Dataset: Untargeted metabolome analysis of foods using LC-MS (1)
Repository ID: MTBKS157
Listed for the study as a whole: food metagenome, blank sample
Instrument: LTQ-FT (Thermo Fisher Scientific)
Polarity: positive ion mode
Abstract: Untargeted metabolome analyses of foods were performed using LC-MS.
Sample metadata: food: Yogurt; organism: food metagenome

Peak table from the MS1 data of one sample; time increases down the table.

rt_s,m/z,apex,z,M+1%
6065,354.311,8.9e3,-,-
6065,493.297,7.1e3,-,-
6065,518.836,6.0e3,-,-
6065,688.417,4.5e3,-,-
6069,953.585,9.4e3,-,-
6069,611.182,8.2e3,-,-
6069,346.259,6.2e3,-,-
6069,449.283,4.9e3,-,-
6069,431.245,4.7e3,-,-
6073,592.548,1.4e5,1,44
6073,959.673,8.9e3,-,-
6073,610.563,7.0e3,-,-
6077,730.571,1.4e4,-,-
6077,667.511,6.7e3,-,-
6080,672.415,9.1e3,-,-
6080,747.085,8.7e3,-,-
6080,675.745,8.1e3,-,-
6080,396.259,7.4e3,-,-
6082,686.541,1.5e4,1,52
6085,665.554,1.8e4,-,-
6085,287.259,7.1e3,-,-
6085,436.276,6.8e3,-,-
6088,671.549,1.2e4,-,-
6088,731.577,6.5e3,-,-
6088,483.408,5.9e3,-,-
6088,669.528,5.6e3,-,-
6091,476.294,6.1e3,-,-
6091,746.562,5.4e3,-,-
6091,656.402,5.1e3,-,-
6096,848.519,1.6e4,-,-
6096,496.420,1.1e4,-,-
6096,519.210,9.1e3,-,-
6096,612.188,8.5e3,-,-
6096,654.591,7.6e3,-,-
6099,198.185,1.6e4,-,-
6099,452.395,9.6e3,-,-
6099,421.352,7.1e3,-,-
6099,488.396,6.1e3,-,-
6099,685.637,6.0e3,-,-
6099,716.542,5.4e3,-,-
6099,628.503,5.0e3,-,-
6102,892.549,8.4e3,-,-
6102,396.258,8.3e3,-,-
6102,654.517,6.9e3,-,-
6102,967.822,6.6e3,-,-
6102,518.834,6.1e3,-,-
6104,336.326,5.4e4,1,23
6104,612.644,1.1e4,-,-
6104,408.369,1.0e4,-,-
6104,967.418,9.2e3,-,-
6104,707.589,5.1e3,-,-
6107,580.406,1.0e4,-,-
6107,560.321,1.0e4,-,-
6107,436.305,8.9e3,-,-
6107,1127.636,7.1e3,-,-
6107,720.565,6.3e3,-,-
6107,770.572,4.6e3,-,-
6109,461.305,1.0e4,-,-
6109,475.316,9.5e3,-,-
6109,489.333,8.8e3,-,-
6109,658.520,7.0e3,-,-
6109,700.433,6.4e3,-,-
6112,280.263,5.4e4,-,-
6112,592.548,2.6e4,1,48
6112,996.608,7.2e3,-,-
6112,377.326,6.8e3,-,-
6112,655.538,6.6e3,-,-
6112,590.387,6.4e3,-,-
6114,642.521,1.5e4,-,-
6114,1380.980,7.1e3,-,-
6114,658.506,5.8e3,-,-
6116,685.522,9.5e3,-,-
6116,462.306,6.0e3,-,-
6120,892.571,8.7e3,-,-
6120,399.302,8.6e3,-,-
6120,717.532,6.8e3,-,-
6120,777.478,5.9e3,-,-
6123,849.528,9.0e3,-,-
6123,300.290,8.3e3,-,-
6123,1074.300,5.2e3,-,-
6123,490.273,5.0e3,-,-
6125,639.556,7.1e4,1,55
6125,951.841,3.1e4,1,79
6125,625.558,1.2e4,-,-
6127,965.824,1.4e4,-,-
6127,952.587,1.2e4,-,-
6127,938.857,1.1e4,1,62
6127,687.548,6.7e3,-,-
6127,847.068,6.2e3,-,-
6127,372.331,5.4e3,-,-
6129,962.236,1.1e4,-,-
6129,959.670,8.5e3,-,-
6132,255.232,3.1e4,-,-
6132,953.853,2.4e4,1,61
6132,707.591,4.7e3,-,-
6134,879.804,9.1e3,1,89
6134,967.825,7.8e3,-,-
6134,770.568,5.2e3,-,-
6136,519.139,2.4e4,1,52
6136,598.492,1.2e4,1,33
6136,716.441,1.2e4,-,-
6136,253.086,8.3e3,-,-
6136,595.548,5.2e3,-,-
6138,554.177,3.4e4,1,49
6138,604.405,1.3e4,1,35
6138,964.822,1.2e4,-,-
6138,706.585,8.7e3,-,-
6138,739.577,6.9e3,-,-
6138,675.755,6.8e3,-,-
6141,864.532,1.2e4,-,-
6141,685.635,1.2e4,1,62
6141,966.820,1.1e4,-,-
6141,618.418,8.1e3,-,-
6141,417.296,7.6e3,-,-
6141,677.027,7.3e3,-,-
6141,744.460,5.0e3,-,-
6143,666.604,7.7e4,1,56
6143,643.587,5.8e4,1,52
6143,653.578,2.9e4,-,-
6143,653.503,7.9e3,-,-
6143,563.836,6.0e3,-,-
6145,614.738,1.2e4,-,-
6145,748.642,9.4e3,-,-
6145,1013.863,9.0e3,-,-
6145,892.549,6.9e3,-,-
6145,966.109,5.5e3,-,-
6145,707.579,5.4e3,-,-
6147,716.554,8.6e3,-,-
6147,738.574,7.9e3,-,-
6147,1074.328,6.4e3,-,-
6147,761.474,5.8e3,-,-
6147,462.300,5.4e3,-,-
6147,520.326,5.3e3,-,-
6149,865.531,8.0e3,-,-
6149,955.865,7.8e3,-,-
6149,610.564,6.5e3,-,-
6149,730.448,6.2e3,-,-
6149,846.080,5.5e3,-,-
6151,967.424,8.7e3,-,-
6151,613.181,6.0e3,-,-
6153,672.531,1.0e4,-,-
6153,671.543,7.6e3,-,-
6153,761.462,5.9e3,-,-
6156,562.070,9.4e3,-,-
6156,408.368,6.9e3,-,-
6156,700.424,5.8e3,-,-
6156,394.352,5.7e3,-,-
6156,656.403,5.4e3,-,-
6159,678.254,1.6e4,1,36
6159,654.582,1.6e4,-,-
6159,604.397,6.6e3,-,-
6159,939.875,6.5e3,-,-
6159,717.458,5.5e3,-,-
6159,766.517,4.7e3,-,-
6161,1250.166,6.3e3,1,104
6161,510.435,5.3e3,-,-
6161,326.304,5.2e3,-,-
6161,399.285,5.0e3,-,-
6164,744.585,1.2e4,-,-
6164,750.201,9.1e3,-,-
6166,352.321,2.2e4,-,-
6166,383.363,1.1e4,-,-
6166,628.500,9.5e3,-,-
6166,732.458,6.1e3,-,-
6169,624.200,1.4e4,1,60
6169,614.737,9.8e3,-,-
6169,561.194,7.9e3,-,-
6169,839.162,5.4e3,-,-
6169,790.507,4.9e3,-,-
6172,937.859,2.0e4,1,62
6174,377.229,4.1e4,-,-
6174,610.185,3.2e4,1,60
6174,1122.348,6.2e3,-,-
6174,510.442,5.9e3,-,-
6174,966.803,5.1e3,-,-
6176,701.558,6.1e3,-,-
6178,954.864,1.2e4,-,-
6178,554.463,8.8e3,-,-
6178,701.566,7.3e3,-,-
6178,479.318,5.5e3,-,-
6181,613.817,1.1e4,-,-
6181,540.450,8.2e3,-,-
6181,748.642,6.3e3,-,-
6181,834.533,4.9e3,-,-
6185,979.864,1.4e4,-,-
6185,805.500,9.8e3,-,-
6185,519.210,8.1e3,-,-
6185,909.553,7.5e3,-,-
6185,675.746,7.4e3,-,-
6185,714.573,4.7e3,-,-
6187,774.599,6.2e3,-,-
6190,700.562,1.4e4,-,-
6190,409.202,9.3e3,-,-
6190,632.438,7.5e3,-,-
6192,510.437,9.7e3,-,-
6192,761.474,6.5e3,-,-
6192,436.276,5.3e3,-,-
6192,878.540,5.3e3,-,-
6192,518.839,5.0e3,-,-
6192,774.492,4.6e3,-,-
6194,671.549,5.2e3,-,-
6194,656.399,4.7e3,-,-
6197,967.413,8.3e3,-,-
6197,642.529,7.5e3,-,-
6197,788.616,6.9e3,-,-
6197,378.249,5.5e3,-,-
6197,598.497,5.2e3,-,-
6197,642.407,4.8e3,-,-
6199,979.847,1.2e4,1,98
6199,615.789,5.6e3,-,-
6199,730.460,5.2e3,-,-
6199,410.275,4.9e3,-,-
6201,892.556,7.6e3,-,-
6204,667.559,5.1e4,1,50
6204,390.249,5.3e3,-,-
6206,267.268,1.7e4,-,-
6208,834.524,5.2e3,-,-
6211,959.674,8.4e3,-,-
6211,502.189,5.5e3,-,-
6211,846.057,5.2e3,-,-
6211,270.279,4.7e3,-,-
6212,750.203,9.1e3,-,-
6212,700.433,6.6e3,-,-
6212,847.055,5.7e3,-,-
6212,452.389,4.9e3,-,-
6214,610.564,6.0e3,-,-
6216,466.411,5.3e3,-,-
6216,955.870,4.8e3,-,-
6218,440.304,7.3e3,-,-
6218,632.434,7.0e3,-,-
6218,1311.364,4.7e3,-,-
6220,667.619,1.4e4,1,32
6220,656.530,9.1e3,-,-
6220,846.650,4.5e3,-,-
6222,502.409,1.1e4,-,-
6222,410.238,5.2e3,-,-
6222,996.612,5.1e3,-,-
6222,670.552,4.5e3,-,-
6224,802.629,7.5e3,-,-
6224,892.568,7.2e3,-,-
6224,1014.302,5.2e3,-,-
6224,448.253,4.6e3,-,-
6226,562.955,8.6e3,-,-
6226,560.318,6.9e3,-,-
6226,488.396,4.8e3,-,-
6228,693.586,2.0e4,-,-
6228,408.369,4.5e3,-,-
6230,422.384,6.8e3,-,-
6230,424.254,5.9e3,-,-
6233,614.738,8.6e3,-,-
6233,820.509,8.3e3,-,-
6233,458.279,5.6e3,-,-
6233,1122.355,5.3e3,-,-
6233,730.464,5.0e3,-,-
6238,953.580,5.9e3,-,-
6242,760.579,8.3e3,-,-
6242,730.453,6.2e3,-,-
6242,774.593,6.1e3,-,-
6242,538.321,4.8e3,-,-
6245,667.566,1.2e5,1,48
6245,979.853,2.6e4,1,72
6245,821.511,5.8e3,-,-
6245,788.606,5.6e3,-,-
6245,686.430,4.5e3,-,-
6248,271.188,6.0e3,-,-
6250,716.556,1.2e4,-,-
6250,612.509,7.8e3,1,40
6250,758.604,7.1e3,-,-
6250,846.067,5.0e3,-,-
6252,564.884,5.1e3,-,-
6255,1310.378,1.1e4,-,-
6255,1012.302,6.5e3,1,89
6255,518.462,4.5e3,-,-
6257,360.275,7.5e3,-,-
6257,677.016,6.4e3,-,-
6259,804.497,1.4e4,-,-
6259,686.543,1.2e4,-,-
6259,672.526,1.0e4,1,43
6259,802.635,5.0e3,-,-
6261,1308.387,7.0e3,-,-
6261,528.426,7.0e3,-,-
6261,732.455,6.2e3,-,-
6261,1296.386,4.9e3,-,-
6263,628.498,1.2e4,-,-
6263,1013.297,7.6e3,-,-
6263,563.829,4.8e3,-,-
6263,788.620,4.8e3,-,-
6266,693.585,1.9e4,-,-
6266,280.248,1.0e4,-,-
6266,750.203,9.3e3,-,-
6266,1120.600,7.8e3,-,-
6266,1012.315,7.7e3,-,-
6266,758.593,6.7e3,-,-
6269,694.580,1.0e4,-,-
6269,584.475,9.2e3,-,-
6269,1124.110,7.8e3,-,-
6269,393.208,4.7e3,-,-
6271,598.494,7.8e3,-,-
6271,1294.365,4.6e3,-,-
6275,761.468,5.8e3,-,-
6275,568.480,5.8e3,-,-
6275,847.061,5.3e3,-,-
6275,392.228,5.2e3,-,-
6275,1000.287,4.8e3,-,-
6278,256.263,6.3e4,1,17
6278,568.549,3.4e4,1,41
6278,297.290,1.9e4,-,-
6278,892.545,9.2e3,-,-
6278,1012.297,7.8e3,-,-
6278,554.472,6.4e3,-,-
6278,378.285,5.5e3,-,-
6278,480.279,5.0e3,-,-
6278,628.407,5.0e3,-,-
6280,554.465,7.8e3,-,-
6280,406.244,7.3e3,-,-
6280,790.506,4.8e3,-,-
6282,540.449,9.3e3,-,-
6282,695.501,5.1e3,-,-
6285,685.634,7.1e3,-,-
6285,849.528,6.1e3,-,-
6285,510.438,6.1e3,-,-
6288,667.610,1.7e4,1,36
6288,714.577,7.9e3,-,-
6288,466.409,7.8e3,-,-
6288,677.021,7.5e3,-,-
6288,520.318,7.0e3,-,-
6288,374.254,6.6e3,-,-
6292,642.422,4.6e3,-,-
6292,506.290,4.5e3,-,-
6296,594.564,2.8e5,1,42
6296,629.196,4.1e4,-,-
6296,422.384,8.7e3,-,-
6296,805.485,7.8e3,-,-
6296,846.063,5.9e3,-,-
6300,964.827,1.2e4,-,-
6300,748.644,9.1e3,-,-
6308,284.911,3.2e4,-,-
6308,967.414,2.6e4,-,-
6308,610.567,1.4e4,-,-
6308,483.066,1.1e4,-,-
6312,182.985,1.8e5,-,-
6312,494.811,1.3e5,-,-
6312,303.883,1.2e5,-,-
6312,520.734,8.1e4,-,-
6312,637.662,5.3e4,-,-
6312,843.093,3.5e4,-,-
6312,562.947,3.0e4,-,-
6312,562.068,2.5e4,-,-
6312,614.733,2.3e4,-,-
6312,677.013,2.2e4,-,-
6312,561.194,2.2e4,-,-
6312,519.211,2.2e4,-,-
6312,517.715,2.1e4,-,-
6312,747.090,2.0e4,-,-
6312,516.972,1.7e4,-,-
6312,1124.109,1.7e4,-,-
6312,847.054,1.6e4,-,-
6312,959.680,1.4e4,-,-
6312,481.133,1.2e4,-,-
6312,613.685,9.7e3,-,-
6312,1122.350,7.7e3,-,-
6312,561.629,6.3e3,-,-
6315,673.224,1.4e4,-,-
6315,560.322,1.3e4,-,-
6319,324.206,1.7e4,-,-
6319,141.958,8.1e3,-,-
6324,453.784,1.9e4,-,-
6324,262.857,5.8e3,-,-
6329,280.867,7.5e3,-,-
6329,215.971,5.2e3,-,-
6404,570.712,4.3e4,1,19
6404,453.785,3.6e4,-,-
6404,467.836,3.4e4,1,15
6404,568.718,1.1e4,-,-
6404,513.844,9.7e3,-,-
6404,584.765,9.0e3,-,-
6404,597.640,6.8e3,-,-
6404,479.710,6.2e3,-,-
6404,465.841,5.9e3,-,-
6404,408.787,5.5e3,-,-
